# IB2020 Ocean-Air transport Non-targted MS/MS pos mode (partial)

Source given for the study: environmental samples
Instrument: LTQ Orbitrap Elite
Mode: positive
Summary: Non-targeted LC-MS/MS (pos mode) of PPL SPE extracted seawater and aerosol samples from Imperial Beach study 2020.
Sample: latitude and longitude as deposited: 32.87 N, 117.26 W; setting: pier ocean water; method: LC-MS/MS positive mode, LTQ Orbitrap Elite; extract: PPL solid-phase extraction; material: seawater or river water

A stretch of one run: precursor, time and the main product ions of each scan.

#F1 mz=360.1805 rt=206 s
M/Z	rel. int. (%)
360.180	100
343.089	1

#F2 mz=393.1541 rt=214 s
M/Z	rel. int. (%)
375.153	100
235.180	33
375.193	30
333.143	28
361.139	27
347.165	25
375.102	25
349.176	24
281.150	20
331.164	18
357.137	18
361.178	18
283.134	17
253.192	15

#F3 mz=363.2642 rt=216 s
M/Z	rel. int. (%)
363.263	100
363.202	16

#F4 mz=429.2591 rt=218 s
M/Z	rel. int. (%)
396.839	100

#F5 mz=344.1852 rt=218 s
M/Z	rel. int. (%)
344.185	100
148.112	23
284.994	19
158.072	13
204.078	9
159.080	6
238.988	3
200.973	3
160.088	3
285.997	2
216.968	2
149.115	2
266.984	1
205.081	1

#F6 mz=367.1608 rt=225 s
M/Z	rel. int. (%)
322.139	100
367.160	57
349.137	33
308.185	14
349.175	9
270.074	8
269.193	7
335.122	7
321.141	7
112.078	6
303.119	6
317.115	6
307.128	5
335.160	5

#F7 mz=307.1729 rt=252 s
M/Z	rel. int. (%)
185.136	100
307.172	69
186.139	8

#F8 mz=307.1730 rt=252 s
M/Z	rel. int. (%)
185.136	100
307.172	71
186.139	8

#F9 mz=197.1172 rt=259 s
M/Z	rel. int. (%)
197.118	100
179.106	55
135.116	21
161.096	10
107.085	6
187.054	5
133.101	5
185.038	4
191.049	3
169.100	3
151.111	3

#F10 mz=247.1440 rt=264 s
M/Z	rel. int. (%)
202.122	100
230.117	58
147.055	21
229.097	17
227.049	16
188.106	13
201.127	12
241.063	12
187.111	12
219.115	10
201.089	10
205.122	10
212.106	9
173.096	8

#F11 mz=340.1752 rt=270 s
M/Z	rel. int. (%)
294.169	100
340.177	78
203.106	32
262.143	23
175.111	22
207.137	22
308.112	18
280.153	17
234.148	17
308.148	16
210.961	15
81.069	15
95.085	14
322.128	14

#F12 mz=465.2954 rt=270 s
M/Z	rel. int. (%)
465.298	100
447.284	23
429.274	6
447.165	4
196.133	4
114.091	3
448.284	3
178.122	3
344.258	3
326.246	2
214.143	2
231.082	2
370.234	2
168.138	2

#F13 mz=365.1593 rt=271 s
M/Z	rel. int. (%)
365.154	100
347.152	24
301.144	17
319.156	15
329.140	11
333.144	10
347.113	9
305.141	9
283.130	8
287.125	8
273.147	7
241.122	7
305.058	7
259.132	7

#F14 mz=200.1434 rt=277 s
M/Z	rel. int. (%)
200.143	100
177.070	1

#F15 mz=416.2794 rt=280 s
M/Z	rel. int. (%)
416.284	100
398.268	79
399.271	60
274.216	40
190.158	19
275.219	18
380.258	8
381.259	7
191.162	6
177.150	6
178.158	4
138.125	4
259.132	4
218.190	3

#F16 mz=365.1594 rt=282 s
M/Z	rel. int. (%)
347.148	100
319.152	77
301.141	76
329.136	53
283.131	38
347.109	38
305.137	38
287.126	36
273.147	31
255.137	31
259.131	29
257.153	28
333.146	28
241.122	26

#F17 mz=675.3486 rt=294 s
M/Z	rel. int. (%)
675.346	100
176.106	25
601.346	24
602.349	14
177.110	4
234.112	4
206.117	3
603.351	2

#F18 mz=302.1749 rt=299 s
M/Z	rel. int. (%)
135.080	100
302.177	91
267.138	21
74.060	10
136.083	7

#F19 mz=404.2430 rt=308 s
M/Z	rel. int. (%)
404.237	100
344.221	54
345.224	32
304.225	3

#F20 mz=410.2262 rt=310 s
M/Z	rel. int. (%)
410.225	100
392.215	89
354.241	4

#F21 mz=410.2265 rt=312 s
M/Z	rel. int. (%)
410.225	100
392.214	18
154.084	2
354.242	1
346.235	1
236.164	1

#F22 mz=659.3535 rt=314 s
M/Z	rel. int. (%)
659.352	100
176.106	38
586.355	26
585.351	23
177.110	8
234.112	6
587.357	5
206.117	5
235.115	2

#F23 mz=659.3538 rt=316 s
M/Z	rel. int. (%)
659.352	100
585.351	23
176.106	20
234.112	3
206.116	3
177.114	1
433.336	1
147.080	1
586.345	1
201.126	1
182.837	1

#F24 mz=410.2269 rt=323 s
M/Z	rel. int. (%)
410.227	100
392.216	2
154.086	1
188.909	1
372.253	1
164.107	1
310.175	1
208.133	1
236.164	1
373.254	1

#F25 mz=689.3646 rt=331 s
M/Z	rel. int. (%)
689.363	100
176.106	42
601.346	37
602.350	8
206.117	5
177.113	4
234.113	4

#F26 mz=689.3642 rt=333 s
M/Z	rel. int. (%)
689.365	100
176.106	45
601.347	37
127.039	9
234.113	8
316.205	7
156.102	7
653.260	5
151.049	5
170.217	5
601.908	5
148.979	5
597.785	5
196.240	5

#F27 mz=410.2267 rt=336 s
M/Z	rel. int. (%)
410.226	100
154.086	2
236.164	1
372.252	1
310.173	1
164.107	1
373.255	1
129.027	1

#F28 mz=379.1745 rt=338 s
M/Z	rel. int. (%)
379.171	100
361.162	19
315.157	14
333.168	13
343.152	12
301.141	8
319.152	8
175.107	8
273.147	7
297.146	7
287.162	6
361.125	6
311.233	6
269.152	6

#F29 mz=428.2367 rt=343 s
M/Z	rel. int. (%)
410.227	100
411.229	13
409.232	13
428.238	4

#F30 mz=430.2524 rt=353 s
M/Z	rel. int. (%)
430.252	100
392.278	5
393.281	2
252.159	1
290.132	1
394.284	1

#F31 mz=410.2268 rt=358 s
M/Z	rel. int. (%)
410.226	100
154.086	1
236.164	1
372.252	1
310.173	1
392.215	1
164.107	1
129.027	1

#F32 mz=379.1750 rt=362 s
M/Z	rel. int. (%)
379.171	100
361.162	17
315.157	11
333.168	11
343.151	9
319.152	8
301.141	8
273.148	6
234.856	6
231.136	6
347.148	5
241.121	5
361.199	5
255.138	5

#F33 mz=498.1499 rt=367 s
M/Z	rel. int. (%)
271.228	100
303.218	12
229.182	11
371.245	8
329.197	7
272.234	6
270.220	5

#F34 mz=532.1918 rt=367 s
M/Z	rel. int. (%)
404.278	100
222.148	28
532.186	27
360.252	11
250.179	11
140.070	10
320.257	10
181.122	10
276.195	6
159.117	5
119.085	4
194.117	4
147.116	4

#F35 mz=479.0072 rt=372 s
M/Z	rel. int. (%)
223.062	100
143.034	78
161.043	59
461.133	32
399.305	19
197.003	19
152.027	18
182.840	17
225.771	13
315.080	13
181.974	13
353.034	12
91.999	12
140.051	12

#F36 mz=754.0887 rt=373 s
M/Z	rel. int. (%)
372.147	100
258.124	77
592.032	73
374.144	36
754.089	30
236.149	29
574.021	24
302.075	24
354.136	15
184.074	14
96.081	14
538.043	13
498.305	12
304.072	11

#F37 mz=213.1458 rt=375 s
M/Z	rel. int. (%)
213.146	100
185.095	3
185.132	2
157.101	2
171.116	2
195.138	1
171.080	1
195.114	1
143.085	1
153.090	1
169.101	1
181.085	1
198.103	1
185.059	1

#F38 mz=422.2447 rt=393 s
M/Z	rel. int. (%)
422.244	100
390.219	34
280.189	6
308.177	3
354.243	2
390.151	2
168.102	2
404.209	2
404.171	2
386.267	2
133.101	2
145.101	2
119.086	1

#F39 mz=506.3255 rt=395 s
M/Z	rel. int. (%)
506.325	100
474.215	80
370.213	35
456.204	23
142.086	11
352.201	6
420.229	5

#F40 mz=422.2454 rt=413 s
M/Z	rel. int. (%)
390.218	100
391.222	29
422.245	20

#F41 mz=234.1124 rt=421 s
M/Z	rel. int. (%)
173.095	100
234.113	83
135.080	36
161.095	34
222.046	26
190.041	23
147.080	22
214.041	20
100.039	12
145.101	12
198.046	11
155.085	8
145.064	5
218.036	5

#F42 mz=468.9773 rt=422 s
M/Z	rel. int. (%)
468.976	100
174.067	12
169.013	5
175.075	5
186.015	2
326.950	1
342.072	1
300.971	1
324.062	1
176.078	1

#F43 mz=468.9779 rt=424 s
M/Z	rel. int. (%)
468.976	100
174.067	11
169.013	5
175.075	5
186.015	2
342.072	1
326.951	1
300.971	1
434.132	1
324.061	1

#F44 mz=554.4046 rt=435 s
M/Z	rel. int. (%)
554.397	100
536.392	51
518.381	32
312.216	31
480.366	12
462.356	11
156.101	11
500.371	9
284.221	6
444.345	6
294.206	5
238.179	4
266.210	3
324.252	2

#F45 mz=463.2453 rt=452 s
M/Z	rel. int. (%)
217.118	100
445.221	69
133.101	65
109.101	63
291.195	61
145.101	60
205.122	54
135.080	50
161.096	50
199.110	49
119.085	47
121.100	46
121.064	46
159.116	45

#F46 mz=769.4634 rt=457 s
M/Z	rel. int. (%)
769.460	100
710.442	57
709.439	32
692.429	17
691.429	9
752.456	8
711.444	7
751.455	5
674.420	4
673.403	3

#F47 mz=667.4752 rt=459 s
M/Z	rel. int. (%)
667.473	100
463.374	3
649.462	3
650.466	2
464.377	1
209.077	1
553.404	1

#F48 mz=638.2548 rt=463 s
M/Z	rel. int. (%)
184.073	100
510.341	71
492.330	18

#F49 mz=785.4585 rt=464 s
M/Z	rel. int. (%)
785.460	100
725.436	82
767.427	26
707.412	25
689.405	12
215.109	8
183.931	8
141.838	8
671.401	8
660.295	8
166.155	7
400.238	7
770.261	7
445.939	7

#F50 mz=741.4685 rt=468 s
M/Z	rel. int. (%)
741.465	100
682.449	25
681.448	16
724.448	8
664.435	6
615.396	4
276.701	4
225.077	4
141.069	4
447.748	3
66.005	3
120.082	3
60.904	3
79.972	3

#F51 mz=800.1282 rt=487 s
M/Z	rel. int. (%)
508.325	100
510.340	23
490.314	18
438.284	8
636.235	6
236.148	5
492.329	5

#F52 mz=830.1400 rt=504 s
M/Z	rel. int. (%)
538.335	100
540.351	24
468.295	10
539.339	9
536.319	8
666.247	5
574.311	5
537.323	4

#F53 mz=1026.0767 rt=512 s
M/Z	rel. int. (%)
606.360	100
608.376	41
607.364	37
609.379	16
536.318	12
360.200	8
190.106	8
642.336	7
734.271	7
320.169	6
374.216	6
404.225	6
482.272	5
361.206	4

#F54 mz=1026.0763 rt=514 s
M/Z	rel. int. (%)
606.361	100
608.376	48
400.231	13
536.318	10
642.337	8
734.272	6
320.168	6
190.106	5
360.199	5
404.228	5
374.216	4

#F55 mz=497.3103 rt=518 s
M/Z	rel. int. (%)
479.235	100
203.106	72
369.166	64
184.072	63
149.095	62
461.252	62
109.064	60
227.142	57
187.111	57
249.111	56
133.100	55
157.100	40
107.085	40
476.569	39

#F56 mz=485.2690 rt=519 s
M/Z	rel. int. (%)
285.242	100
139.015	22
213.052	7
405.239	4

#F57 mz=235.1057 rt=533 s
M/Z	rel. int. (%)
235.105	100
151.038	57
111.053	22
152.042	3

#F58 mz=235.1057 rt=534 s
M/Z	rel. int. (%)
235.105	100
151.038	46
111.053	17

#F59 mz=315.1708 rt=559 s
M/Z	rel. int. (%)
315.170	100
170.085	64
154.108	33
186.164	3
114.961	3
153.102	3
283.114	3

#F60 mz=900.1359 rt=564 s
M/Z	rel. int. (%)
572.356	100
574.372	90
573.361	13
400.232	11
132.101	11
736.245	9
576.387	9
608.333	9
320.169	7
610.348	7
575.375	7
190.107	7
494.309	7
738.262	6
